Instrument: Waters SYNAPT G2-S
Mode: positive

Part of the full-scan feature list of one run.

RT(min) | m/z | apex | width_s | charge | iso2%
8.73 | 456.236 | 5.4e2 | 11 | - | -
8.73 | 361.132 | 5.2e2 | 8 | - | -
8.73 | 386.185 | 9.3e2 | 5 | - | -
8.73 | 275.091 | 8.4e2 | 8 | - | -
8.73 | 647.298 | 8.2e2 | 16 | - | -
8.73 | 295.124 | 8.0e2 | 35 | - | -
8.73 | 431.158 | 6.2e2 | 4 | - | -
8.73 | 252.118 | 5.9e2 | 27 | - | -
8.73 | 396.189 | 5.6e2 | 5 | - | -
8.73 | 752.225 | 5.5e2 | 8 | - | -
8.75 | 1056.285 | 7.3e2 | 4 | - | -
8.75 | 670.336 | 6.5e2 | 10 | - | -
8.75 | 836.222 | 5.8e2 | 9 | - | -
8.75 | 569.387 | 5.7e2 | 10 | - | -
8.75 | 310.124 | 5.0e2 | 23 | - | -
8.76 | 630.273 | 8.6e2 | 9 | - | -
8.76 | 170.078 | 5.2e2 | 13 | - | -
8.78 | 984.255 | 6.0e2 | 11 | - | -
8.79 | 626.327 | 6.4e2 | 6 | - | -
8.79 | 434.190 | 5.9e2 | 16 | - | -
8.79 | 276.086 | 5.4e2 | 4 | - | -
8.79 | 462.191 | 5.0e2 | 6 | - | -
8.80 | 278.098 | 7.3e2 | 22 | - | -
8.80 | 506.267 | 5.7e2 | 21 | - | -
8.80 | 560.225 | 5.0e2 | 9 | - | -
8.81 | 200.088 | 6.9e2 | 11 | - | -
8.81 | 334.129 | 5.3e2 | 5 | - | -
8.81 | 225.119 | 5.2e2 | 30 | - | -
8.81 | 397.135 | 5.0e2 | 7 | - | -
8.81 | 447.131 | 5.0e2 | 9 | - | -
8.82 | 240.228 | 8.4e2 | 37 | - | -
8.82 | 521.348 | 5.4e2 | 8 | - | -
8.82 | 135.078 | 5.0e2 | 12 | - | -
8.83 | 626.320 | 1.0e3 | 10 | - | -
8.83 | 329.103 | 9.5e2 | 7 | - | -
8.83 | 489.198 | 8.8e2 | 14 | - | -
8.83 | 440.190 | 6.9e2 | 11 | - | -
8.83 | 361.137 | 6.5e2 | 41 | - | -
8.83 | 521.204 | 6.2e2 | 20 | - | -
8.83 | 401.135 | 5.7e2 | 8 | - | -
8.83 | 352.149 | 5.4e2 | 7 | - | -
8.84 | 577.243 | 9.6e2 | 36 | - | -
8.84 | 630.264 | 9.3e2 | 14 | 1 | -
8.84 | 554.368 | 7.5e2 | 4 | - | -
8.84 | 480.208 | 7.1e2 | 24 | - | -
8.84 | 416.148 | 6.0e2 | 24 | - | -
8.85 | 572.224 | 7.8e2 | 10 | - | -
8.85 | 621.284 | 5.6e2 | 16 | - | -
8.86 | 752.219 | 7.8e2 | 22 | - | -
8.86 | 520.227 | 6.6e2 | 13 | - | -
8.86 | 511.231 | 5.9e2 | 22 | - | -
8.87 | 378.157 | 9.0e2 | 5 | - | -
8.89 | 325.206 | 6.6e2 | 15 | - | -
8.89 | 162.110 | 8.7e2 | 10 | - | -
8.89 | 276.086 | 8.0e2 | 12 | - | -
8.89 | 294.139 | 6.7e2 | 6 | - | -
8.89 | 599.308 | 6.5e2 | 8 | - | -
8.89 | 213.094 | 6.3e2 | 10 | - | -
8.89 | 648.279 | 5.9e2 | 6 | - | -
8.89 | 132.075 | 5.9e2 | 12 | - | -
8.89 | 450.168 | 5.6e2 | 5 | - | -
8.89 | 251.036 | 5.3e2 | 2 | - | -
8.90 | 550.240 | 1.0e3 | 7 | - | -
8.90 | 564.256 | 8.2e2 | 15 | - | -
8.90 | 577.267 | 7.4e2 | 18 | - | -
8.90 | 374.138 | 7.3e2 | 18 | - | -
8.90 | 620.289 | 7.0e2 | 42 | - | -
8.90 | 599.225 | 5.9e2 | 19 | - | -
8.90 | 557.214 | 5.8e2 | 19 | - | -
8.90 | 410.175 | 5.0e2 | 5 | - | -
8.91 | 761.211 | 6.4e2 | 5 | - | -
8.91 | 701.304 | 6.1e2 | 26 | - | -
8.91 | 476.194 | 5.9e2 | 8 | - | -
8.91 | 230.244 | 5.8e2 | 48 | - | -
8.91 | 102.090 | 5.7e2 | 10 | - | -
8.91 | 687.186 | 5.6e2 | 42 | - | -
8.91 | 224.088 | 5.3e2 | 34 | - | -
8.92 | 489.185 | 8.7e2 | 3 | - | -
8.92 | 412.212 | 6.5e2 | 5 | - | -
8.92 | 423.174 | 5.7e2 | 8 | - | -
8.92 | 621.276 | 5.4e2 | 5 | - | -
8.92 | 538.260 | 5.2e2 | 20 | - | -
8.92 | 381.072 | 4.9e2 | 24 | - | -
8.93 | 409.175 | 9.3e2 | 24 | - | -
8.93 | 275.097 | 7.9e2 | 10 | - | -
8.93 | 505.226 | 6.3e2 | 4 | - | -
8.93 | 155.087 | 5.6e2 | 10 | - | -
8.93 | 516.235 | 5.5e2 | 3 | - | -
8.93 | 495.177 | 5.5e2 | 11 | - | -
8.93 | 511.233 | 8.8e2 | 6 | - | -
8.93 | 433.172 | 6.9e2 | 3 | - | -
8.93 | 278.098 | 6.8e2 | 5 | - | -
8.93 | 335.336 | 6.2e2 | 15 | - | -
8.93 | 670.330 | 5.5e2 | 6 | - | -
8.93 | 612.171 | 5.4e2 | 24 | - | -
8.94 | 365.098 | 9.7e2 | 20 | - | -
8.94 | 554.370 | 9.5e2 | 8 | - | -
8.94 | 503.208 | 9.4e2 | 11 | - | -
8.94 | 444.170 | 9.3e2 | 28 | - | -
8.94 | 724.355 | 8.1e2 | 16 | - | -
